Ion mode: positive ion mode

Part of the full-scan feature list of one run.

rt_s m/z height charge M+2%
860 253.016 3.1e5 - -
860 252.008 3.1e5 - -
860 100.510 1.8e5 - -
860 173.026 1.6e5 - -
863 170.033 5.3e5 - -
863 186.058 3.6e5 - -
863 160.989 3.4e5 - -
863 154.990 2.6e5 - -
863 139.988 2.5e5 - -
863 130.979 1.8e5 - -
863 214.090 1.8e5 - -
866 219.019 5.8e5 - -
866 219.027 3.7e5 - -
866 215.055 2.9e5 - -
866 158.986 1.7e5 - -
869 174.033 4.9e5 - -
869 186.981 4.7e5 - -
869 275.164 3.1e5 - -
869 175.018 1.9e5 - -
872 218.044 6.0e5 - -
872 200.000 3.4e5 - -
872 211.092 2.1e5 - -
872 170.534 1.7e5 - -
872 142.979 1.4e5 - -
875 182.985 7.4e5 - -
875 202.016 4.9e5 - -
875 298.017 3.6e5 - -
875 158.973 3.2e5 - -
875 216.028 3.0e5 - -
875 234.018 2.8e5 - -
875 201.112 2.7e5 - -
875 145.533 2.1e5 - -
875 262.013 1.9e5 - -
879 177.034 8.0e5 - -
879 255.970 6.3e5 - -
879 227.016 2.5e5 - -
879 134.987 2.2e5 - -
879 189.097 2.1e5 - -
879 160.985 1.7e5 - -
879 178.991 1.6e5 - -
879 169.045 1.6e5 - -
882 188.067 2.5e5 - -
882 199.013 2.4e5 - -
882 100.510 2.4e5 - -
882 197.014 2.1e5 - -
882 216.028 2.0e5 - -
885 288.032 6.2e5 - -
885 110.020 3.7e5 - -
888 182.985 3.9e5 - -
888 202.011 3.2e5 - -
888 185.066 3.0e5 - -
888 154.990 2.6e5 - -
888 156.011 2.5e5 - -
888 172.018 2.1e5 - -
888 157.083 2.0e5 - -
891 175.977 2.9e5 - -
891 145.532 2.7e5 - -
891 135.945 2.3e5 - -
894 160.989 3.0e5 - -
894 203.085 2.3e5 - -
894 174.021 2.2e5 - -
894 150.041 1.8e5 - -
894 1495.471 1.3e5 - -
897 298.016 3.1e5 - -
897 160.989 2.9e5 - -
897 156.010 2.7e5 - -
897 285.154 2.1e5 - -
897 135.101 1.7e5 - -
897 142.979 1.3e5 - -
901 174.034 4.7e5 - -
901 203.081 2.9e5 - -
904 288.032 5.4e5 - -
904 186.981 4.5e5 - -
904 176.984 2.7e5 - -
904 155.003 2.1e5 - -
904 139.988 2.0e5 - -
904 185.066 1.9e5 - -
907 218.044 6.3e5 - -
907 270.022 5.7e5 - -
907 113.964 4.1e5 - -
907 177.992 3.7e5 - -
907 214.090 2.6e5 - -
907 114.984 2.3e5 - -
907 170.066 1.8e5 - -
910 200.000 3.8e5 - -
910 159.969 3.5e5 - -
910 197.014 3.4e5 - -
910 100.510 1.8e5 - -
913 415.056 8.0e5 - -
913 417.072 4.9e5 - -
913 337.974 3.0e5 - -
913 298.017 3.0e5 - -
913 143.959 2.5e5 - -
913 199.013 2.3e5 - -
913 293.175 2.2e5 - -
913 253.954 1.8e5 - -
916 172.018 3.8e5 - -
916 113.976 1.9e5 - -
916 199.976 1.5e5 - -
919 170.033 4.7e5 - -
